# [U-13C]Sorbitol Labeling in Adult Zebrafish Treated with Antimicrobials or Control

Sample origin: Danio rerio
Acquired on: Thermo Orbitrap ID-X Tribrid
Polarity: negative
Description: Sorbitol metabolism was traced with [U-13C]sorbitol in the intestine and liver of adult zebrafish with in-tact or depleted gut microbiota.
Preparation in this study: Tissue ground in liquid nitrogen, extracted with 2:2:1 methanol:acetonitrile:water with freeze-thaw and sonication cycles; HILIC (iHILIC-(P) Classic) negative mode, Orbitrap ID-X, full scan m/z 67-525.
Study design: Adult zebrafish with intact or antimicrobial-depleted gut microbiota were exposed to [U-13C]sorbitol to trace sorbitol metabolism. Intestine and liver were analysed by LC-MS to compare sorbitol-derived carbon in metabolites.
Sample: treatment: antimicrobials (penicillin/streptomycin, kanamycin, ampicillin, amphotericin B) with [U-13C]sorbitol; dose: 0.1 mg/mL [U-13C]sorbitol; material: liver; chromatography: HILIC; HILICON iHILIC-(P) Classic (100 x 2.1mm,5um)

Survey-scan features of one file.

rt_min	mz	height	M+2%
0.17	99.006	4.7e3	-
0.17	194.988	3.6e3	-
0.18	68.996	6.2e4	-
0.18	114.936	1.7e4	-
0.18	160.935	3.9e3	-
0.19	118.918	5.3e3	-
0.19	88.041	3.9e3	-
0.20	120.038	2.5e4	-
0.20	105.990	5.8e3	-
0.21	127.001	6.9e3	-
0.21	85.029	3.1e3	-
0.22	68.996	5.7e4	-
0.22	87.045	4.9e3	-
0.23	115.076	4.6e3	-
0.24	157.123	7.3e4	-
0.24	105.989	8.0e3	-
0.24	101.025	5.6e3	-
0.25	143.991	1.1e4	-
0.26	114.936	1.1e4	-
0.26	121.031	3.4e3	-
0.29	121.032	3.4e3	-
0.30	141.013	3.2e3	-
0.33	120.039	2.0e4	-
0.34	151.043	4.8e3	-
0.37	105.990	3.3e3	-
0.39	114.936	8.6e3	-
0.39	151.043	4.4e3	-
0.39	98.025	3.8e3	-
0.40	120.038	2.2e4	-
0.42	161.913	7.9e3	-
0.43	146.968	6.4e3	-
0.45	89.024	8.0e4	-
0.45	117.929	3.8e3	-
0.45	110.025	3.1e3	-
0.45	209.949	2.9e3	-
0.48	142.020	1.8e4	-
0.48	88.004	5.7e3	-
0.49	135.895	6.7e3	-
0.50	94.981	5.7e4	-
0.50	118.993	4.6e4	-
0.50	120.038	2.4e4	-
0.51	141.019	9.8e3	-
0.52	162.940	3.0e3	-
0.55	136.892	2.7e4	-
0.55	114.936	1.1e4	-
0.55	194.905	5.2e3	-
0.56	125.900	9.9e3	-
0.57	231.943	3.2e3	-
0.58	124.984	3.0e3	-
0.59	138.019	3.0e3	-
0.60	182.989	7.6e4	-
0.62	96.009	3.5e3	-
0.62	141.013	3.2e3	-
0.62	134.866	3.1e3	-
0.63	128.010	4.1e3	-
0.63	124.040	3.8e3	-
0.67	169.098	4.7e3	-
0.68	156.005	3.0e3	-
0.69	173.424	3.0e3	-
0.71	127.015	5.8e3	-
0.72	151.043	5.7e3	-
0.73	156.991	3.7e4	-
0.75	146.969	5.6e3	-
0.76	94.981	6.2e4	-
0.79	166.054	3.1e3	-
0.80	121.031	4.1e3	-
0.84	134.895	6.6e4	-
0.84	102.056	4.1e3	-
0.84	115.077	3.7e3	-
0.85	94.981	6.7e4	-
0.85	116.929	5.0e4	-
0.85	114.936	7.3e3	-
0.85	114.019	3.1e3	-
0.86	89.025	7.6e4	-
0.86	119.947	1.1e4	-
0.86	101.061	3.2e3	-
0.87	73.030	4.9e4	-
0.88	109.041	3.7e3	-
0.88	115.040	3.6e3	-
0.88	134.866	3.0e3	-
0.90	88.040	6.2e3	-
0.91	141.020	1.0e4	-
0.91	116.072	9.6e3	-
0.93	166.054	3.0e3	-
0.93	116.035	2.9e3	-
0.95	162.983	7.4e4	-
0.98	121.031	4.1e3	-
0.99	120.038	2.9e4	-
1.00	134.895	6.0e4	-
1.00	194.906	4.1e3	-
1.00	173.424	3.0e3	-
1.01	87.003	4.1e3	-
1.01	121.944	3.5e3	-
1.03	99.020	7.6e3	-
1.04	182.989	9.1e4	-
1.07	134.895	5.6e4	-
1.07	78.959	8.5e3	-
1.07	114.936	8.0e3	-
1.07	146.969	4.4e3	-
1.08	103.040	2.0e4	-
1.08	141.020	8.4e3	-
1.08	141.020	7.4e3	-
1.08	146.969	4.0e3	-
1.09	101.024	9.9e3	-
1.09	151.043	5.5e3	-
1.09	76.970	4.0e3	-
1.11	112.052	2.4e4	-
1.11	115.040	5.7e3	-
1.11	76.970	5.6e3	-
1.11	116.972	4.0e3	-
1.13	134.895	6.1e4	-
1.13	87.009	8.9e3	-
1.13	124.984	4.2e3	-
1.13	106.041	3.0e3	-
1.14	162.982	7.5e4	-
1.14	160.935	4.2e3	-
1.14	356.171	6.0e3	-
1.15	243.009	7.9e3	-
1.17	413.270	3.5e4	5
1.17	489.278	2.7e4	-
1.17	498.930	3.0e3	-
1.18	507.315	1.4e4	30
1.18	495.315	1.3e4	-
1.18	96.279	9.8e3	-
1.18	775.528	9.7e3	-
1.18	429.264	6.6e3	-
1.18	817.503	6.0e3	-
1.18	727.528	5.2e3	-
1.19	525.326	4.0e4	-
1.19	96.168	1.9e4	-
1.19	96.280	1.0e4	-
1.19	602.446	3.1e3	-
1.20	298.943	4.0e4	-
1.20	699.497	1.9e4	25
1.20	96.167	1.5e4	-
1.20	361.202	6.2e3	-
1.20	769.529	4.7e3	-
1.20	527.341	4.7e3	-
1.20	725.512	4.5e3	-
1.20	511.309	4.1e3	-
1.20	463.289	3.4e3	-
1.21	747.497	7.9e4	12
1.21	339.200	5.7e4	4
1.21	543.336	2.2e4	-
1.21	317.139	1.6e4	-
1.21	481.299	1.3e4	-
1.21	773.534	1.2e4	29
1.21	285.116	8.1e3	-
1.21	506.330	6.9e3	-
1.21	352.213	6.3e3	-
1.21	279.163	6.0e3	-
1.21	441.224	5.7e3	-
1.21	319.158	5.4e3	-
1.21	541.321	5.2e3	-
1.21	539.305	4.7e3	-
1.21	729.486	3.6e3	-
1.21	733.517	3.6e3	-
1.21	702.495	3.5e3	-
1.21	793.529	3.4e3	-
1.21	841.529	3.4e3	-
1.21	265.148	6.2e4	-
1.21	723.497	1.2e4	-
1.21	703.471	1.1e4	-
1.21	383.353	9.7e3	-
1.21	381.337	8.8e3	-
1.21	705.486	7.4e3	-
1.21	771.519	7.2e3	76
1.21	733.481	6.4e3	-
1.21	745.504	5.1e3	-
1.21	141.021	4.1e3	-
1.21	444.315	3.2e3	-
1.22	651.521	4.3e4	-
1.22	727.551	4.0e4	-
1.22	703.552	2.2e4	-
1.22	675.520	2.2e4	-
1.22	673.505	2.1e4	-
1.22	679.552	1.9e4	-
1.22	745.481	1.7e4	-
1.22	693.450	1.7e4	-
1.22	723.520	1.6e4	-
1.22	627.520	1.2e4	-
1.22	695.465	1.1e4	-
1.22	369.337	9.6e3	-
1.22	743.466	9.0e3	-
1.22	697.505	7.6e3	-
1.22	655.552	6.4e3	-
1.22	729.567	5.2e3	-
1.22	625.505	5.1e3	-
1.22	731.502	5.0e3	-
1.22	483.314	4.5e3	-
1.22	442.300	3.7e3	-
1.22	479.283	3.6e3	-
1.22	353.200	3.1e3	-
1.23	249.149	5.7e4	-
1.23	297.153	4.5e4	-
1.23	677.536	2.0e4	-
1.23	725.536	1.7e4	-
1.23	653.536	1.5e4	-
1.23	355.322	1.2e4	-
1.23	315.137	9.2e3	-
1.23	388.177	8.5e3	-
1.23	418.300	8.4e3	-
1.23	96.970	7.8e3	-
1.23	649.505	7.2e3	-
1.23	179.046	5.3e3	-
1.23	416.284	4.8e3	-
1.23	713.536	4.5e3	-
1.23	156.998	4.4e3	-
1.23	271.173	3.2e3	-
1.24	239.059	4.7e4	-
1.24	165.041	3.9e4	-
1.24	671.466	1.9e4	-
1.24	125.900	1.1e4	-
1.24	223.028	7.1e3	-
1.24	353.342	6.9e3	-
1.24	114.936	6.7e3	-
1.24	240.059	6.4e3	-
1.24	697.481	5.9e3	-
1.24	559.331	5.7e3	-
1.24	338.985	4.8e3	-
1.24	495.277	3.6e3	-
1.25	524.305	7.3e4	-
1.25	337.311	6.2e4	-
1.25	365.343	2.1e4	-
1.25	388.252	1.7e4	-
1.25	328.224	1.5e4	-
1.25	436.252	1.5e4	-
1.25	596.526	1.2e4	-
1.25	429.374	1.1e4	-
1.25	367.358	1.0e4	-
1.25	489.395	8.6e3	-
1.25	589.414	8.5e3	-
1.25	634.541	8.3e3	-
1.25	425.306	6.5e3	-
1.25	299.259	6.1e3	-
1.25	438.269	6.0e3	-
1.25	341.306	5.9e3	-
1.25	696.469	5.8e3	-
1.25	132.868	5.5e3	-
1.25	673.481	5.4e3	-
1.25	135.971	4.8e3	-
1.25	277.144	4.4e3	-
1.25	568.495	4.4e3	-
1.25	357.280	4.3e4	-
1.25	355.264	2.9e4	-
1.25	313.078	2.6e4	-
1.25	386.237	2.6e4	-
1.25	339.327	1.3e4	-
1.25	412.253	1.2e4	-
1.25	475.379	1.0e4	-
1.25	325.311	8.9e3	-
1.25	143.035	7.0e3	-
1.25	384.222	6.5e3	-
1.25	657.489	6.3e3	-
1.25	522.289	6.1e3	-
1.25	437.268	5.8e3	-
1.25	75.009	5.5e3	-
1.25	82.313	3.4e3	-
1.25	100.004	3.1e3	-
1.26	331.264	7.6e4	-
1.26	408.221	6.5e4	-
1.26	423.221	2.2e4	-
1.26	409.236	1.9e4	-
1.26	445.369	1.7e4	-
1.26	410.238	1.5e4	-
1.26	609.489	9.8e3	-
1.26	82.060	8.0e3	-
1.26	125.899	5.4e3	-
1.26	88.004	5.2e3	-
1.26	297.047	4.0e3	-
1.26	87.009	3.7e3	-
1.27	229.054	4.2e4	-
1.27	363.209	3.4e4	38
1.27	255.239	3.2e4	-
1.27	655.473	2.6e4	-
1.27	525.308	2.5e4	-
1.27	406.206	2.4e4	-
1.27	81.809	2.3e4	-
1.27	173.423	2.1e4	-
1.27	81.808	1.7e4	-
1.27	360.221	1.7e4	-
1.27	380.190	1.6e4	-
1.27	390.230	1.2e4	-
1.27	382.205	1.2e4	-
1.27	358.205	1.1e4	-
1.27	341.269	9.7e3	-
1.27	295.191	9.1e3	-
1.27	344.190	8.6e3	-
1.27	82.041	8.5e3	-
1.27	629.458	8.1e3	-
1.27	377.236	8.0e3	-
1.27	356.190	7.9e3	-
1.27	352.159	7.2e3	-
1.27	317.249	5.8e3	-
1.27	70.817	4.6e3	-
1.27	363.252	4.4e3	-
1.27	134.865	3.6e3	-
1.27	219.175	3.5e3	-
1.27	209.085	3.4e3	-
1.27	241.056	3.3e3	-
1.28	305.248	8.7e4	-
1.28	415.307	7.0e4	-
1.28	417.322	6.8e4	-
1.28	311.295	5.7e4	-
1.28	305.179	3.2e4	-
1.28	332.190	3.0e4	-
1.28	435.275	2.9e4	-
1.28	315.233	2.7e4	-
1.28	295.264	2.5e4	-
1.28	187.097	2.0e4	-
1.28	432.221	1.5e4	-
1.28	463.306	1.3e4	-
1.28	361.236	1.3e4	-
1.28	607.473	1.2e4	-
1.28	242.176	1.2e4	-
1.28	375.220	1.1e4	-
1.28	443.338	1.1e4	-
1.28	343.285	1.1e4	-
1.28	145.050	9.8e3	-
1.28	561.489	9.4e3	-
1.28	253.144	8.9e3	-
1.28	434.294	8.5e3	-
1.28	156.001	8.2e3	-
1.28	410.328	7.3e3	-
1.28	191.180	6.7e3	-
1.28	75.452	6.5e3	-
1.28	563.504	6.4e3	-
1.28	335.295	5.7e3	-
1.28	337.236	5.2e3	-
1.28	335.259	5.2e3	-
1.28	343.227	5.1e3	-
1.28	471.368	4.8e3	-
1.28	607.413	4.4e3	-
1.28	540.300	4.4e3	-
1.28	126.031	4.0e3	-
1.28	611.505	3.6e3	-
1.28	316.257	3.5e3	-
1.28	147.030	3.1e3	-
1.28	499.310	3.3e4	-
1.28	297.279	3.2e4	-
1.28	354.174	2.7e4	-
1.28	321.243	2.6e4	-
1.28	171.102	2.6e4	-
1.28	330.174	1.7e4	-
1.28	68.996	1.5e4	-
1.28	69.809	1.4e4	-
1.28	387.275	1.3e4	-
1.28	583.473	1.1e4	-
1.28	452.248	1.1e4	-
1.28	339.254	9.9e3	-
1.28	535.473	8.3e3	-
1.28	70.313	8.0e3	-
1.28	375.275	7.6e3	-
1.28	559.473	7.6e3	-
1.28	70.312	6.6e3	-
1.28	75.305	5.2e3	-
1.28	82.059	4.8e3	-
1.28	497.294	4.5e3	-
1.28	70.816	4.1e3	-
1.29	267.233	4.3e4	-
1.29	437.291	2.2e4	-
1.29	412.343	1.9e4	-
1.29	351.221	9.6e3	-
1.29	69.808	9.2e3	-
1.29	247.170	8.1e3	-
1.29	325.218	6.4e3	-
1.29	537.489	6.4e3	-
1.29	173.082	5.1e3	-
1.29	75.305	4.3e3	-
1.29	365.269	3.9e3	-
1.30	275.201	2.6e4	-
1.30	605.407	2.5e4	-
1.30	315.254	2.0e4	-
1.30	251.201	1.9e4	-
1.30	265.217	1.5e4	-
1.30	396.348	1.2e4	-
1.30	257.139	1.1e4	-
1.30	249.186	1.1e4	-
1.30	361.259	1.0e4	-
1.30	411.275	9.2e3	-
1.30	306.182	7.0e3	-
1.30	285.134	7.0e3	-
1.30	401.290	4.8e3	-
1.30	249.153	3.6e3	-
1.30	473.218	6.1e4	-
1.30	195.139	3.6e4	-
1.30	295.227	2.6e4	-
1.30	367.212	1.4e4	-
1.30	382.296	9.4e3	-
1.30	392.301	9.0e3	-
1.30	403.306	7.7e3	-
1.30	454.263	6.6e3	-
1.30	291.160	6.1e3	-
1.30	352.135	5.5e3	-
1.30	384.312	4.9e3	-
1.30	397.295	4.7e3	-
1.30	428.248	3.8e3	-
1.31	297.243	4.9e4	-
1.31	384.185	2.5e4	-
1.31	285.207	1.6e4	-
